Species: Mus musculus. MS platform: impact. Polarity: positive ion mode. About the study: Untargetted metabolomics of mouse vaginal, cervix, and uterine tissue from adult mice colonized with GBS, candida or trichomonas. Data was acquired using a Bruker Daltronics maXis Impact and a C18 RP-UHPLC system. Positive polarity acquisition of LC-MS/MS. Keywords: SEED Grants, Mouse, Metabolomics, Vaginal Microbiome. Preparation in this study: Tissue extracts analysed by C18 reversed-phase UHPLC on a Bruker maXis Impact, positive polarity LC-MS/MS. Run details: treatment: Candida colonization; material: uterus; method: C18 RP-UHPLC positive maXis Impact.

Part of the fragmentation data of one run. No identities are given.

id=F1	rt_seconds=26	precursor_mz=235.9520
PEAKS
mz 235.952; rel 0.923
mz 217.938; rel 0.197
mz 216.941; rel 1.000
mz 212.963; rel 0.151
mz 202.951; rel 0.096
mz 200.945; rel 0.156
mz 198.930; rel 0.815
mz 194.953; rel 0.089
mz 193.948; rel 0.146
mz 191.945; rel 0.139
mz 184.969; rel 0.261
mz 174.985; rel 0.324
mz 170.961; rel 0.121
mz 168.978; rel 0.094
mz 163.027; rel 0.148
mz 156.973; rel 0.095
mz 150.964; rel 0.096
mz 140.978; rel 0.095
mz 100.993; rel 0.139

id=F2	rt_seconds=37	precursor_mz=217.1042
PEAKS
mz 217.104; rel 0.936
mz 215.027; rel 0.235
mz 202.954; rel 0.467
mz 200.947; rel 0.811
mz 198.930; rel 0.726
mz 194.945; rel 0.722
mz 183.959; rel 0.259
mz 180.922; rel 0.308
mz 176.939; rel 0.372
mz 174.982; rel 0.576
mz 158.928; rel 0.390
mz 152.950; rel 0.314
mz 142.123; rel 1.000
mz 84.959; rel 0.479

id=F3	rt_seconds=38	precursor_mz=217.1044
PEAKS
mz 217.105; rel 0.431
mz 208.922; rel 0.302
mz 201.946; rel 0.472
mz 200.947; rel 0.751
mz 198.931; rel 1.000
mz 194.948; rel 0.358
mz 193.949; rel 0.229
mz 191.944; rel 0.255
mz 178.950; rel 0.281
mz 176.936; rel 0.378
mz 174.981; rel 0.240
mz 170.967; rel 0.229
mz 158.929; rel 0.692
mz 152.953; rel 0.229
mz 142.122; rel 0.428
mz 130.931; rel 0.449
mz 84.959; rel 0.545

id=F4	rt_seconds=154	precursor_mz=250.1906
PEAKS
mz 235.951; rel 0.037
mz 234.952; rel 1.000
mz 216.941; rel 0.138
mz 212.941; rel 0.036
mz 203.945; rel 0.043
mz 201.951; rel 0.052
mz 200.946; rel 0.178
mz 198.929; rel 0.171
mz 191.940; rel 0.041
mz 123.116; rel 0.072
mz 116.106; rel 0.110
mz 102.091; rel 0.090

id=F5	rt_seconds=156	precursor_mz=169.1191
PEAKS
mz 142.985; rel 0.205
mz 138.964; rel 0.056
mz 133.979; rel 0.075
mz 120.981; rel 0.094
mz 102.970; rel 0.286
mz 97.007; rel 0.057
mz 85.965; rel 0.045
mz 84.960; rel 1.000
mz 79.000; rel 0.046

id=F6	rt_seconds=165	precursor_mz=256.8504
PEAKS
mz 254.958; rel 0.060
mz 252.958; rel 0.229
mz 248.942; rel 0.099
mz 236.950; rel 0.122
mz 235.951; rel 0.109
mz 234.951; rel 1.000
mz 230.932; rel 0.071
mz 218.937; rel 0.035
mz 216.941; rel 0.201
mz 212.919; rel 0.050
mz 202.107; rel 0.145
mz 198.929; rel 0.103
mz 194.946; rel 0.046
mz 176.939; rel 0.028
mz 158.926; rel 0.100
mz 145.048; rel 0.144
mz 128.106; rel 0.050
mz 123.116; rel 0.145
mz 102.090; rel 0.259
mz 95.085; rel 0.032
mz 84.081; rel 0.076
mz 81.071; rel 0.040

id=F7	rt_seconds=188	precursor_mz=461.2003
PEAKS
mz 461.199; rel 1.000
mz 459.184; rel 0.326
mz 446.864; rel 0.038
mz 428.854; rel 0.033
mz 418.849; rel 0.021
mz 368.883; rel 0.036
mz 350.879; rel 0.023
mz 129.101; rel 0.020

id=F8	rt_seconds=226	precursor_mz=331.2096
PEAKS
mz 331.209; rel 1.000
mz 329.192; rel 0.189
mz 299.896; rel 0.039
mz 290.893; rel 0.061
mz 269.918; rel 0.041
mz 202.108; rel 0.052

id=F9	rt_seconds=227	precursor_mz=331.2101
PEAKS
mz 331.208; rel 1.000
mz 329.192; rel 0.210
mz 308.906; rel 0.063
mz 299.916; rel 0.064
mz 269.918; rel 0.062
mz 260.912; rel 0.043
mz 202.106; rel 0.080

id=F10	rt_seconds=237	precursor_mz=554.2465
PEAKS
mz 554.247; rel 1.000
mz 538.235; rel 0.019
mz 537.235; rel 0.082
mz 536.237; rel 0.227
mz 519.224; rel 0.017
mz 518.224; rel 0.071
mz 506.809; rel 0.014
mz 500.210; rel 0.018

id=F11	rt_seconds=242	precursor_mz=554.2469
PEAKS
mz 554.245; rel 1.000
mz 552.230; rel 0.044
mz 538.242; rel 0.036
mz 537.238; rel 0.093
mz 536.238; rel 0.266
mz 519.218; rel 0.018
mz 518.227; rel 0.045
mz 500.207; rel 0.015
mz 322.890; rel 0.014
mz 136.076; rel 0.016
mz 129.101; rel 0.014

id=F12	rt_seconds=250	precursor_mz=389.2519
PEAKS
mz 389.253; rel 1.000
mz 364.909; rel 0.135
mz 346.896; rel 0.067
mz 341.867; rel 0.050
mz 338.904; rel 0.042
mz 336.912; rel 0.092
mz 329.887; rel 0.041
mz 328.886; rel 0.054
mz 320.904; rel 0.038
mz 318.906; rel 0.082
mz 308.917; rel 0.041
mz 300.900; rel 0.048
mz 269.921; rel 0.044
mz 239.931; rel 0.038

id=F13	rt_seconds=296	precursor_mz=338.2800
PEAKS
mz 338.280; rel 1.000
mz 312.930; rel 0.048
mz 310.240; rel 0.016
mz 308.910; rel 0.035
mz 296.914; rel 0.032
mz 295.921; rel 0.014
mz 294.918; rel 0.099
mz 290.895; rel 0.026
mz 276.909; rel 0.024
mz 230.935; rel 0.015
mz 227.158; rel 0.056
mz 226.154; rel 0.485
mz 167.137; rel 0.019
mz 166.133; rel 0.073
mz 154.133; rel 0.065
mz 153.128; rel 0.028
mz 142.087; rel 0.076
mz 125.109; rel 0.034
mz 116.069; rel 0.037

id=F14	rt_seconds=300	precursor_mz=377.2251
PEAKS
mz 377.222; rel 1.000
mz 375.202; rel 0.057
mz 374.894; rel 0.048
mz 356.889; rel 0.044
mz 354.896; rel 0.044
mz 329.130; rel 0.053
mz 308.908; rel 0.105
mz 290.895; rel 0.087

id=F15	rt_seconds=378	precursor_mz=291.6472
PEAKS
mz 228.978; rel 0.267
mz 216.978; rel 0.363
mz 210.968; rel 0.143
mz 198.970; rel 0.352
mz 190.961; rel 0.351
mz 184.073; rel 1.000
mz 181.025; rel 0.107
mz 180.957; rel 0.223
mz 172.951; rel 0.293
mz 162.948; rel 0.156
mz 154.943; rel 0.300
mz 149.012; rel 0.236
mz 139.032; rel 0.101
mz 136.930; rel 0.351
mz 131.001; rel 0.277
mz 124.999; rel 0.305
mz 118.920; rel 0.151
mz 112.990; rel 0.259
mz 104.106; rel 0.607
mz 91.053; rel 0.132
mz 86.097; rel 0.283
mz 79.056; rel 0.102

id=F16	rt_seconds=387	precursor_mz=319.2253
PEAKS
mz 317.179; rel 1.000
mz 310.146; rel 0.109
mz 301.208; rel 0.214
mz 281.107; rel 0.121
mz 278.118; rel 0.111
mz 277.112; rel 0.188
mz 263.095; rel 0.177
mz 256.006; rel 0.160
mz 232.938; rel 0.105
mz 229.076; rel 0.123
mz 217.073; rel 0.100
mz 194.053; rel 0.100
mz 189.044; rel 0.153
mz 185.046; rel 0.101
mz 165.010; rel 0.210
mz 161.011; rel 0.153
mz 155.036; rel 0.103
mz 146.997; rel 0.570
mz 137.027; rel 0.146
mz 128.985; rel 0.369
mz 110.976; rel 0.304
mz 97.968; rel 0.101

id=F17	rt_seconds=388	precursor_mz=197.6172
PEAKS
mz 193.037; rel 0.503
mz 189.043; rel 0.580
mz 185.050; rel 1.000
mz 181.052; rel 0.401
mz 175.029; rel 0.236
mz 174.971; rel 0.281
mz 171.032; rel 0.354
mz 169.057; rel 0.276
mz 167.037; rel 0.403
mz 165.007; rel 0.240
mz 155.039; rel 0.335
mz 151.070; rel 0.775
mz 149.028; rel 0.230
mz 146.996; rel 0.380
mz 137.027; rel 0.350
mz 130.044; rel 0.293
mz 128.985; rel 0.479
mz 116.031; rel 0.237
mz 110.976; rel 0.263
mz 95.086; rel 0.325
mz 81.070; rel 0.627
mz 67.055; rel 0.342

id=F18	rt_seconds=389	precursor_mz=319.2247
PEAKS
mz 319.228; rel 0.539
mz 317.182; rel 1.000
mz 301.217; rel 0.219
mz 277.114; rel 0.191
mz 256.006; rel 0.497
mz 232.934; rel 0.207
mz 203.060; rel 0.369
mz 165.006; rel 0.560
mz 154.941; rel 0.179
mz 146.997; rel 0.551
mz 129.993; rel 0.313
mz 128.986; rel 0.372
mz 115.979; rel 0.177
mz 110.974; rel 0.750

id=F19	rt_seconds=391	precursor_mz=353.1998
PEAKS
mz 353.202; rel 0.625
mz 337.201; rel 0.038
mz 336.194; rel 0.150
mz 335.190; rel 1.000
mz 331.211; rel 0.027
mz 318.183; rel 0.040
mz 317.179; rel 0.229
mz 285.089; rel 0.028
mz 255.230; rel 0.041
mz 216.980; rel 0.030
mz 184.069; rel 0.036
mz 95.084; rel 0.037

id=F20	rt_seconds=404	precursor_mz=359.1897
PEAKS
mz 359.189; rel 1.000
mz 342.182; rel 0.167
mz 341.179; rel 0.878
mz 267.089; rel 0.038
mz 265.076; rel 0.101
mz 254.086; rel 0.076
mz 247.062; rel 0.060
mz 236.071; rel 0.034
mz 228.066; rel 0.034
mz 215.059; rel 0.038
mz 203.061; rel 0.037
mz 202.050; rel 0.045
mz 201.043; rel 0.073
mz 185.049; rel 0.043
mz 184.040; rel 0.031
mz 183.031; rel 0.047
mz 166.017; rel 0.040
mz 165.011; rel 0.032
mz 148.005; rel 0.032
mz 146.997; rel 0.047
mz 123.010; rel 0.034
mz 97.969; rel 0.072

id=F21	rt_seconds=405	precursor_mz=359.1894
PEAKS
mz 359.189; rel 1.000
mz 343.190; rel 0.040
mz 342.181; rel 0.134
mz 341.179; rel 0.883
mz 266.081; rel 0.036
mz 265.074; rel 0.092
mz 254.083; rel 0.072
mz 247.062; rel 0.086
mz 236.071; rel 0.056
mz 219.053; rel 0.032
mz 214.050; rel 0.041
mz 203.059; rel 0.033
mz 201.042; rel 0.091
mz 184.037; rel 0.034
mz 183.033; rel 0.044
mz 148.006; rel 0.038
mz 146.997; rel 0.063
mz 128.986; rel 0.058
mz 123.012; rel 0.043
mz 115.977; rel 0.033
mz 105.002; rel 0.038
mz 97.967; rel 0.053

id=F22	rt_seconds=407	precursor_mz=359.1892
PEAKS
mz 359.189; rel 1.000
mz 343.194; rel 0.038
mz 342.181; rel 0.158
mz 341.178; rel 0.913
mz 265.074; rel 0.088
mz 254.081; rel 0.065
mz 247.064; rel 0.060
mz 242.086; rel 0.029
mz 241.074; rel 0.031
mz 236.070; rel 0.030
mz 229.059; rel 0.033
mz 228.066; rel 0.028
mz 225.077; rel 0.030
mz 202.049; rel 0.038
mz 201.043; rel 0.063
mz 184.041; rel 0.028
mz 183.032; rel 0.046
mz 165.006; rel 0.032
mz 146.996; rel 0.053
mz 128.986; rel 0.039
mz 115.977; rel 0.038
mz 97.967; rel 0.050

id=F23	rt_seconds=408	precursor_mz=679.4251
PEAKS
mz 395.209; rel 0.013
mz 379.209; rel 0.037
mz 378.202; rel 0.102
mz 377.200; rel 0.521
mz 375.181; rel 0.011
mz 363.183; rel 0.013
mz 362.205; rel 0.010
mz 361.199; rel 0.068
mz 360.194; rel 0.222
mz 359.189; rel 1.000
mz 343.193; rel 0.015
mz 342.182; rel 0.092
mz 341.179; rel 0.419
mz 184.073; rel 0.095

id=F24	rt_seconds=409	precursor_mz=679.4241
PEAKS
mz 600.221; rel 0.043
mz 476.230; rel 0.041
mz 403.215; rel 0.036
mz 385.209; rel 0.056
mz 380.214; rel 0.043
mz 379.215; rel 0.112
mz 378.203; rel 0.098
mz 377.201; rel 0.453
mz 362.212; rel 0.074
mz 361.204; rel 0.174
mz 360.194; rel 0.224
mz 359.189; rel 1.000
mz 342.182; rel 0.100
mz 341.180; rel 0.342
mz 316.996; rel 0.042
mz 283.259; rel 0.072
mz 185.076; rel 0.070
mz 184.072; rel 0.584

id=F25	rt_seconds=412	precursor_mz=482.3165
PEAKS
mz 482.316; rel 0.041
mz 402.358; rel 0.014
mz 342.308; rel 0.023
mz 341.306; rel 0.108
mz 285.271; rel 0.017
mz 284.266; rel 0.210
mz 283.263; rel 1.000
mz 275.154; rel 0.014
mz 244.085; rel 0.021
mz 164.128; rel 0.016

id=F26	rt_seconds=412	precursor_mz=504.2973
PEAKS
mz 504.296; rel 0.260
mz 461.268; rel 0.012
mz 381.316; rel 0.012
mz 380.312; rel 0.049
mz 341.301; rel 0.018
mz 285.271; rel 0.025
mz 284.265; rel 0.194
mz 283.263; rel 1.000
mz 222.041; rel 0.014
mz 206.070; rel 0.010
mz 164.008; rel 0.012
mz 142.083; rel 0.021
mz 120.966; rel 0.020
mz 102.091; rel 0.105

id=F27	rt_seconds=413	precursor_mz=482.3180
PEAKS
mz 482.312; rel 0.033
mz 402.359; rel 0.011
mz 342.309; rel 0.046
mz 341.305; rel 0.133
mz 339.289; rel 0.010
mz 310.312; rel 0.012
mz 285.273; rel 0.027
mz 284.267; rel 0.188
mz 283.263; rel 1.000
mz 244.086; rel 0.021
mz 164.129; rel 0.025
mz 95.085; rel 0.014
mz 67.057; rel 0.012

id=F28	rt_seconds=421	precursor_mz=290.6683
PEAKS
mz 258.038; rel 0.112
mz 228.978; rel 0.187
mz 216.977; rel 0.342
mz 210.966; rel 0.134
mz 198.968; rel 0.207
mz 192.956; rel 0.070
mz 190.963; rel 0.127
mz 184.072; rel 1.000
mz 180.956; rel 0.189
mz 172.950; rel 0.198
mz 163.017; rel 0.082
mz 162.947; rel 0.094
mz 154.938; rel 0.129
mz 149.013; rel 0.234
mz 148.037; rel 0.078
mz 139.032; rel 0.094
mz 136.929; rel 0.159
mz 131.000; rel 0.231
mz 125.000; rel 0.246
mz 112.989; rel 0.178
mz 104.107; rel 0.516
mz 86.097; rel 0.229

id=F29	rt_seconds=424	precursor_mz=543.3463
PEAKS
mz 543.346; rel 0.065
mz 524.370; rel 0.025
mz 514.310; rel 0.020
mz 513.803; rel 0.026
mz 507.365; rel 0.023
mz 506.359; rel 0.073
mz 506.290; rel 0.023
mz 495.241; rel 0.031
mz 488.282; rel 0.163
mz 487.280; rel 1.000
mz 477.227; rel 0.051
mz 443.255; rel 0.020
mz 342.312; rel 0.030
mz 341.305; rel 0.214
mz 240.102; rel 0.025
mz 216.977; rel 0.016
mz 184.073; rel 0.071
mz 164.993; rel 0.020
mz 146.981; rel 0.177
mz 105.110; rel 0.030
mz 104.107; rel 0.459
mz 86.096; rel 0.044

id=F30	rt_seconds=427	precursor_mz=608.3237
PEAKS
mz 608.323; rel 0.210
mz 606.426; rel 0.390
mz 605.424; rel 1.000
mz 605.363; rel 0.055
mz 563.321; rel 0.049
mz 562.320; rel 0.161
mz 524.302; rel 0.036
mz 511.270; rel 0.027
mz 510.768; rel 0.064
mz 507.294; rel 0.044
mz 506.293; rel 0.191
mz 503.245; rel 0.042
mz 495.239; rel 0.088
mz 477.232; rel 0.067
mz 465.232; rel 0.065
mz 286.036; rel 0.028
mz 216.979; rel 0.048
mz 198.968; rel 0.043
mz 184.074; rel 0.252
mz 180.954; rel 0.033
mz 104.107; rel 0.436
mz 86.095; rel 0.034
